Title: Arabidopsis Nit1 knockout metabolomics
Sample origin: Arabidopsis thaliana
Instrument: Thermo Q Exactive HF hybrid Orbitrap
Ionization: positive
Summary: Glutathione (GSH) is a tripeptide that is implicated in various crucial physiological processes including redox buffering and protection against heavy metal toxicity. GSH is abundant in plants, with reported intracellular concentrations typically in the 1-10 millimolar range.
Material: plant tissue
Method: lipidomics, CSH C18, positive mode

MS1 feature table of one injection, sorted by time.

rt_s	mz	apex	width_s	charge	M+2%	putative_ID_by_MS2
251	335.2581	1.1e7	2	1	-	C21H35O3+
251	569.4569	9.2e6	2	1	-	C37H61O4+
251	191.6332	8.4e6	2	2	-
251	309.2424	8.2e6	2	1	-
251	191.6388	5.7e6	2	-	-
252	766.5473	8.4e8	2	1	14
252	732.5626	6.5e7	2	1	11	C40H77NO10 [M+H]+
252	570.5096	1.5e7	2	1	-	C34H68NO5+
254	780.5549	2.7e9	3	1	14	C44H78NO8P [M+H]+
254	195.1351	2.9e7	3	2	-
254	195.1408	1.9e7	3	2	-
254	195.3857	1.4e7	3	-	-
254	474.4156	1.3e7	3	1	-	DG 24:0, C27H52O5 [M+NH4]+
254	195.3914	8.6e6	3	-	-
254	802.5347	6.0e6	3	1	-	C44H78NNaO8P+
255	956.6311	1.4e8	3	1	19
255	616.4975	6.3e6	5	-	-
257	335.2582	4.5e7	3	1	2
257	836.5558	4.4e7	3	1	16
257	797.5176	1.9e7	4	1	17
257	792.5632	2.3e9	3	1	15
257	613.4831	3.3e8	3	1	10	C39H64O5 [M+H]+
257	198.1370	2.3e7	3	2	-
257	198.1430	1.6e7	3	2	-
257	595.4723	1.5e7	3	1	14	C39H63O4+
257	198.3876	1.2e7	3	-	-
257	775.5370	9.5e6	3	1	14
257	198.3935	7.7e6	3	-	-
259	573.4882	2.6e8	3	1	-
259	745.5023	7.1e7	3	1	10	C40H73O10P [M+H]+
259	742.5391	6.3e7	3	1	11	C41H76NO8P [M+H]+
259	820.5957	7.7e6	5	1	16
259	762.5286	2.4e8	3	1	12	PG 34:3, C40H73O10P [M+NH4]+
259	850.5969	9.5e6	3	1	-
261	575.5036	9.7e7	3	1	9
261	852.5604	6.6e7	3	1	13	PI 34:2, C43H79O13P [M+NH4]+
261	835.5339	3.1e7	3	1	-	C43H79O13P [M+H]+
261	806.5700	4.4e7	3	1	13	C46H81NO8P+
262	738.5080	3.8e8	3	1	12	PE 36:5, C41H72NO8P [M+H]+
263	768.5544	3.9e7	4	1	14
